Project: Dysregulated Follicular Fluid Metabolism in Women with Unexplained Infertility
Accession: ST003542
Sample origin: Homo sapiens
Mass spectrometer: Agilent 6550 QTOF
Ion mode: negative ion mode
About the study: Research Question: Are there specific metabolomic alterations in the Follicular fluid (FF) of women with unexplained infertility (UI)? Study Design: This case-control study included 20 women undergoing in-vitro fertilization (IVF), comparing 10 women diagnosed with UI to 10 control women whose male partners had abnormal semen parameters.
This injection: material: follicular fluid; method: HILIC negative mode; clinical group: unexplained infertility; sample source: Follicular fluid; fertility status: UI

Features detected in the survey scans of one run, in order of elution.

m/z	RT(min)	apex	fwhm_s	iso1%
167.0190	19.08	9.9e2	7	-
132.9953	19.08	9.0e2	12	-
275.9128	19.10	5.0e2	8	-
185.8767	19.10	4.3e2	17	-
206.8709	19.10	3.2e2	12	-
110.9075	19.11	5.7e2	10	-
187.8695	19.11	4.1e2	10	-
315.8340	19.13	4.4e2	40	-
112.9055	19.13	3.5e2	10	-
154.9280	19.16	8.1e2	12	-
121.0290	19.16	4.6e2	17	-
103.9191	19.22	8.7e2	25	-
186.9156	19.22	8.3e2	25	-
116.0499	19.22	6.7e2	9	-
134.9875	19.22	6.4e2	33	-
217.8559	19.23	5.8e2	10	-
363.0323	19.23	4.8e2	12	-
582.1205	19.23	4.0e2	6	-
165.8414	19.25	7.5e2	12	-
220.8474	19.25	7.1e2	16	-
202.9170	19.25	4.4e2	14	-
145.8821	19.25	3.3e2	11	-
180.9745	19.27	1.0e3	43	-
143.8655	19.27	6.4e2	38	-
198.9438	19.27	6.1e2	19	-
152.9747	19.27	5.8e2	10	-
258.7632	19.27	2.6e2	9	-
158.9199	19.28	5.0e2	28	-
207.9313	19.28	4.8e2	18	-
356.9940	19.28	4.0e2	13	-
172.9247	19.28	3.2e2	18	-
230.9558	19.30	5.7e2	18	-
208.8669	19.30	4.5e2	12	-
150.9806	19.30	4.1e2	9	-
132.0294	19.32	8.5e2	16	-
204.9566	19.32	2.8e2	8	-
206.9738	19.33	7.2e2	27	-
171.0196	19.33	4.7e2	51	-
130.9672	19.33	4.1e2	16	-
265.8485	19.37	6.6e2	51	-
163.0040	19.37	6.0e2	14	-
217.8642	19.37	5.9e2	12	-
181.8979	19.37	3.5e2	12	-
256.9564	19.40	7.9e2	48	-
304.0547	19.42	4.0e2	12	-
306.9373	19.44	3.5e2	8	-
343.9945	19.45	5.9e2	40	-
263.8520	19.45	3.5e2	20	-
110.9086	19.47	7.2e2	30	-
306.0764	19.47	6.5e2	12	-
220.9268	19.47	3.8e2	12	-
229.8756	19.47	3.4e2	7	-
188.8595	19.47	3.4e2	14	-
665.1129	19.47	2.8e2	13	-
201.1034	19.49	1.1e3	30	-
220.8469	19.49	7.6e2	36	-
256.7688	19.49	4.6e2	14	-
134.9887	19.49	3.5e2	18	-
314.8755	19.50	5.3e2	19	-
156.9555	19.50	4.5e2	30	-
137.0242	19.50	4.4e2	15	-
158.8927	19.52	8.8e2	46	-
186.8719	19.52	5.0e2	22	-
228.8523	19.52	3.6e2	21	-
129.8671	19.52	3.6e2	10	-
165.8392	19.54	7.5e2	56	-
154.9602	19.54	6.9e2	20	-
206.8699	19.54	5.7e2	25	-
203.8424	19.54	4.5e2	31	-
154.9743	19.54	4.1e2	9	-
182.9546	19.57	7.2e2	50	-
217.8510	19.61	6.5e2	14	-
256.8221	19.61	4.2e2	13	-
255.2333	19.62	6.4e2	34	-
363.0373	19.62	5.2e2	14	-
181.8971	19.62	3.7e2	8	-
215.8682	19.64	9.2e2	141	-
112.9049	19.66	4.3e2	16	-
188.9118	19.66	3.6e2	23	-
206.9724	19.67	7.0e2	40	-
207.9320	19.67	3.9e2	22	-
281.0701	19.67	2.9e2	7	-
247.0975	19.69	6.2e2	33	-
204.8274	19.69	3.8e2	11	-
208.8679	19.71	3.6e2	10	-
248.9742	19.72	5.5e2	28	-
129.8711	19.72	2.8e2	11	-
143.8668	19.76	7.7e2	21	-
186.9149	19.76	6.7e2	34	-
306.9388	19.76	5.1e2	11	-
185.8772	19.79	6.7e2	7	-
154.9278	19.81	1.0e3	101	-
148.9485	19.82	6.2e2	9	-
135.9015	19.82	6.1e2	85	-
256.7689	19.82	5.9e2	12	-
134.9879	19.82	5.0e2	15	-
356.9924	19.82	4.5e2	30	-
201.1035	19.84	9.5e2	28	-
196.9396	19.84	8.0e2	14	-
305.0492	19.84	6.9e2	81	-
120.9367	19.84	3.6e2	17	-
176.0439	19.84	3.1e2	13	-
116.0499	19.86	9.3e2	35	-
198.9395	19.86	5.7e2	31	-
264.7819	19.86	3.1e2	11	-
137.0255	19.87	5.2e2	5	-
121.0290	19.87	3.6e2	38	-
111.0079	19.87	2.7e2	12	-
306.0767	19.89	1.0e3	30	-
201.1007	19.91	6.3e2	12	-
317.0990	19.91	3.8e2	20	-
306.9367	19.91	2.9e2	14	-
230.9558	19.97	8.1e2	50	-
283.2648	19.97	6.3e2	48	-
145.9308	19.97	4.3e2	33	-
222.8444	20.02	4.5e2	33	-
127.0044	20.02	3.7e2	11	-
155.8666	20.02	2.9e2	12	-
268.8015	20.04	3.8e2	20	-
154.9585	20.05	6.1e2	16	-
140.9180	20.05	5.9e2	87	-
310.8812	20.05	4.0e2	9	-
110.9088	20.07	5.4e2	14	-
206.8653	20.07	4.5e2	11	-
186.9124	20.07	4.3e2	5	-
112.9057	20.07	3.9e2	15	-
255.2326	20.09	5.3e2	40	-
256.7675	20.09	4.5e2	11	-
229.8744	20.09	3.7e2	12	-
171.0167	20.09	3.2e2	6	-
223.8388	20.10	1.0e3	46	-
110.9044	20.10	3.9e2	7	-
206.9729	20.12	5.4e2	45	-
170.9876	20.12	4.1e2	8	-
204.8252	20.15	4.5e2	57	-
202.9200	20.15	3.0e2	10	-
363.0337	20.19	5.2e2	31	-
150.8879	20.19	4.7e2	16	-
256.8232	20.19	4.5e2	23	-
154.9736	20.19	4.1e2	18	-
163.0037	20.19	3.7e2	12	-
120.9352	20.19	3.2e2	13	-
116.0493	20.21	9.7e2	52	-
150.9831	20.21	3.6e2	12	-
312.8834	20.22	7.9e2	19	-
217.8639	20.22	6.4e2	20	-
248.9731	20.24	6.2e2	11	-
220.9836	20.26	3.3e2	10	-
217.8509	20.27	7.6e2	9	-
184.9469	20.29	4.7e2	14	-
171.0207	20.29	4.3e2	17	-
354.9946	20.31	7.4e2	83	-
158.9790	20.31	4.9e2	29	-
129.8698	20.31	3.6e2	14	-
156.9566	20.31	3.2e2	16	-
415.6474	20.34	7.7e2	29	-
264.7810	20.34	3.2e2	12	-
150.9480	20.37	3.3e2	10	-
201.1016	20.39	8.8e2	11	-
181.8383	20.39	7.5e2	40	-
312.8799	20.39	5.8e2	9	-
363.0361	20.39	4.5e2	11	-
220.9284	20.39	3.9e2	9	-
186.8748	20.41	4.8e2	51	-
185.8776	20.41	4.1e2	20	-
228.8525	20.42	3.8e2	23	-
256.7705	20.42	3.3e2	15	-
196.9411	20.44	8.6e2	23	-
165.8405	20.46	7.7e2	48	-
228.9592	20.46	6.8e2	60	-
173.8307	20.46	4.9e2	8	-
343.9953	20.46	4.4e2	52	-
201.1043	20.47	8.9e2	26	-
134.9868	20.47	6.1e2	6	-
248.9740	20.47	5.7e2	47	-
156.9260	20.47	5.4e2	29	-
166.9242	20.49	1.0e3	28	-
203.8431	20.49	4.7e2	18	-
182.9866	20.49	4.2e2	13	-
665.1140	20.49	3.8e2	62	-
310.8817	20.49	3.7e2	29	-
198.9449	20.51	4.5e2	33	-
306.9372	20.51	4.4e2	30	-
155.8675	20.51	3.8e2	11	-
110.9078	20.55	5.8e2	33	-
154.9734	20.55	4.2e2	8	-
248.9233	20.55	3.1e2	13	-
311.8802	20.55	2.4e2	16	-
163.0058	20.59	4.1e2	10	-
130.9660	20.60	5.3e2	40	-
168.9459	20.62	1.1e3	8	-
256.9568	20.62	7.3e2	7	-
152.8838	20.62	4.5e2	20	-
249.0347	20.62	4.1e2	14	-
148.9498	20.62	4.0e2	17	-
132.9964	20.65	9.3e2	11	-
172.9296	20.65	3.4e2	11	-
170.8940	20.67	4.9e2	25	-
186.8748	20.67	4.7e2	25	-
126.8788	20.67	3.4e2	11	-
202.8314	20.67	3.2e2	10	-
150.8873	20.69	7.2e2	23	-
158.9204	20.69	4.7e2	12	-
223.8405	20.70	8.3e2	17	-
184.9500	20.70	7.2e2	27	-
156.9245	20.74	7.1e2	12	-
217.8646	20.74	6.0e2	10	-
138.9199	20.77	7.7e2	82	-
154.9613	20.79	6.5e2	16	-
131.8892	20.79	5.5e2	24	-
182.9874	20.79	4.6e2	27	-
256.7677	20.79	4.5e2	11	-
181.8971	20.79	4.1e2	17	-
163.0031	20.81	4.9e2	13	-
582.1189	20.82	4.0e2	36	-
229.8747	20.82	3.8e2	20	-
248.9259	20.82	3.7e2	18	-
130.9661	20.82	3.6e2	8	-
123.0086	20.82	3.5e2	16	-
665.1132	20.84	4.5e2	9	-
112.9056	20.84	4.0e2	28	-
135.9020	20.86	5.6e2	27	-
206.9739	20.88	5.4e2	8	-
156.9538	20.88	3.5e2	16	-
158.9538	20.89	5.8e2	8	-
315.8341	20.89	5.3e2	61	-
116.0468	20.91	6.9e2	10	-
228.8515	20.91	4.9e2	17	-
166.9218	20.94	8.6e2	13	-
343.9951	20.94	5.0e2	102	-
220.9291	20.94	4.8e2	13	-
254.7699	20.94	3.6e2	14	-
198.9401	20.98	4.1e2	8	-
186.9131	20.98	4.0e2	9	-
258.8207	20.98	2.7e2	9	-
249.0385	21.00	8.8e2	31	-
228.9622	21.00	7.8e2	16	-
356.9923	21.00	4.6e2	25	-
173.8298	21.01	5.9e2	42	-
258.7659	21.01	4.0e2	9	-
230.9553	21.03	5.2e2	20	-
208.8691	21.03	3.1e2	11	-
312.8787	21.05	6.9e2	11	-
305.0485	21.05	6.6e2	47	-
172.9273	21.05	3.8e2	26	-
130.9662	21.06	4.8e2	24	-
417.6458	21.06	3.9e2	18	-
186.9163	21.08	6.3e2	11	-
220.8457	21.08	5.5e2	24	-
196.9418	21.10	8.2e2	6	-
185.8772	21.10	5.0e2	44	-
129.8933	21.10	4.6e2	56	-
110.9082	21.13	7.1e2	20	-
145.9302	21.13	5.0e2	115	-
222.8424	21.13	4.2e2	38	-
268.8007	21.13	3.6e2	14	-
137.0249	21.18	5.7e2	11	-
152.9791	21.19	6.5e2	68	-
217.8542	21.19	5.2e2	11	-
204.8256	21.19	4.1e2	14	-
256.7681	21.21	6.8e2	35	-
207.9314	21.21	5.5e2	110	-
146.0243	21.21	3.1e2	10	-
246.9213	21.23	7.3e2	10	-
156.9251	21.23	5.8e2	13	-
176.8276	21.23	4.8e2	12	-
181.8987	21.23	4.8e2	11	-
187.8736	21.24	7.3e2	50	-
123.0080	21.24	2.7e2	8	-
154.9589	21.26	6.3e2	23	-
201.1037	21.28	6.6e2	33	-
171.0199	21.28	4.3e2	21	-
246.9997	21.28	3.9e2	6	-
121.0306	21.28	3.4e2	8	-
126.8803	21.28	3.3e2	8	-
409.6561	21.29	5.7e2	61	-
363.0358	21.29	5.4e2	53	-
165.8394	21.33	1.1e3	20	-
258.7634	21.33	3.7e2	26	-
229.8743	21.34	5.7e2	8	-
163.0030	21.34	4.8e2	15	-
156.9554	21.34	3.9e2	30	-
158.9786	21.36	5.0e2	49	-
306.9380	21.36	4.7e2	23	-
186.8708	21.36	3.9e2	16	-
415.6422	21.38	6.8e2	12	-
152.8590	21.38	3.2e2	12	-
140.9177	21.39	7.2e2	51	-
158.9215	21.39	4.7e2	9	-
170.9877	21.41	2.6e2	6	-
312.8824	21.43	6.5e2	87	-
265.8495	21.43	6.4e2	72	-
247.0990	21.43	3.8e2	8	-
264.7836	21.44	4.4e2	16	-
198.9449	21.48	4.9e2	17	-
259.8176	21.52	1.0e3	12	-
317.0975	21.52	4.7e2	12	-
248.9230	21.52	3.4e2	23	-
129.8915	21.55	5.1e2	12	-
356.9907	21.55	3.6e2	18	-
186.9117	21.57	4.0e2	23	-
354.9932	21.59	4.9e2	33	-
256.8242	21.59	3.7e2	28	-
146.0250	21.59	3.0e2	6	-
181.8983	21.59	2.8e2	9	-
283.2647	21.60	7.8e2	12	-
217.8630	21.62	7.0e2	21	-
208.8667	21.62	3.8e2	44	-
203.8426	21.62	3.8e2	13	-
140.9164	21.64	5.2e2	11	-
186.8777	21.64	4.5e2	9	-
315.8339	21.64	3.5e2	21	-
156.9251	21.69	4.9e2	28	-
254.7712	21.69	3.5e2	8	-
223.8392	21.70	1.0e3	91	-
171.0196	21.70	4.0e2	11	-
582.1197	21.74	4.7e2	42	-
148.9499	21.76	6.4e2	41	-
152.9757	21.76	6.0e2	9	-
314.8799	21.76	5.2e2	43	-
176.8257	21.76	5.1e2	52	-
220.8465	21.77	7.0e2	67	-
110.9259	21.77	3.4e2	10	-
198.9071	21.77	3.1e2	14	-
249.0378	21.79	5.9e2	36	-
229.8749	21.79	5.5e2	6	-
258.7655	21.79	3.9e2	11	-
150.8874	21.81	5.1e2	55	-
186.8724	21.82	4.1e2	5	-
132.9952	21.84	9.3e2	10	-
196.9114	21.84	7.0e2	9	-
184.8775	21.87	7.8e2	22	-
248.9226	21.87	3.9e2	7	-
363.0327	21.89	5.0e2	15	-
222.8441	21.89	4.9e2	37	-
582.1181	21.89	3.6e2	20	-
112.9832	21.91	4.4e2	11	-
176.0430	21.91	3.5e2	15	-
127.0034	21.91	3.5e2	19	-
184.9509	21.92	7.4e2	6	-
181.8380	21.92	7.3e2	33	-
112.9044	21.92	4.8e2	22	-
185.8760	21.94	5.8e2	44	-
256.7650	21.96	4.0e2	15	-
202.8287	21.96	3.6e2	28	-
310.8828	21.97	4.1e2	9	-
230.8483	21.99	3.6e2	13	-
228.8520	22.01	5.7e2	105	-
306.9371	22.01	5.5e2	42	-
229.8750	22.01	4.2e2	9	-
260.7849	22.01	3.8e2	33	-
150.9485	22.01	3.5e2	13	-
217.8543	22.02	1.0e3	17	-
150.8880	22.02	5.2e2	8	-
156.9546	22.02	4.2e2	11	-
173.8302	22.07	6.3e2	59	-
158.9203	22.07	4.6e2	42	-
255.2310	22.07	4.0e2	8	-
305.0480	22.07	3.8e2	12	-
283.2645	22.11	7.7e2	33	-
354.9955	22.11	4.8e2	23	-
134.8935	22.12	6.6e2	63	-
187.8742	22.12	6.6e2	12	-
222.8436	22.12	5.6e2	26	-
134.9867	22.12	4.4e2	17	-
268.7969	22.12	3.8e2	12	-
141.8685	22.14	9.3e2	16	-
220.9283	22.14	4.8e2	13	-
258.7646	22.14	3.3e2	11	-
163.0030	22.16	4.4e2	20	-
198.9413	22.16	4.3e2	6	-
202.9179	22.16	4.3e2	10	-
263.8474	22.16	3.4e2	7	-
202.8305	22.17	3.6e2	10	-
267.8457	22.19	2.9e2	13	-
116.0492	22.21	4.3e2	14	-
312.8791	22.21	4.1e2	14	-
152.8831	22.21	3.5e2	12	-
180.9736	22.22	1.1e3	142	-
158.9784	22.22	7.4e2	29	-
255.2329	22.22	7.1e2	26	-
229.8714	22.22	4.0e2	11	-
192.9903	22.22	2.6e2	8	-
143.8662	22.24	7.7e2	33	-
142.9156	22.24	4.8e2	13	-
172.9270	22.24	4.3e2	29	-
176.0443	22.24	3.3e2	13	-
186.9141	22.28	5.3e2	46	-
129.8939	22.28	4.5e2	9	-
196.9116	22.29	5.7e2	45	-
186.8700	22.29	3.4e2	12	-
228.9598	22.33	9.0e2	69	-
154.9549	22.35	6.1e2	15	-
248.9723	22.35	4.4e2	64	-
126.9032	22.35	3.8e2	27	-
145.9302	22.36	4.8e2	8	-
154.9598	22.38	7.8e2	11	-
217.8645	22.38	6.8e2	14	-
317.0980	22.38	4.3e2	16	-
202.8293	22.40	3.5e2	6	-
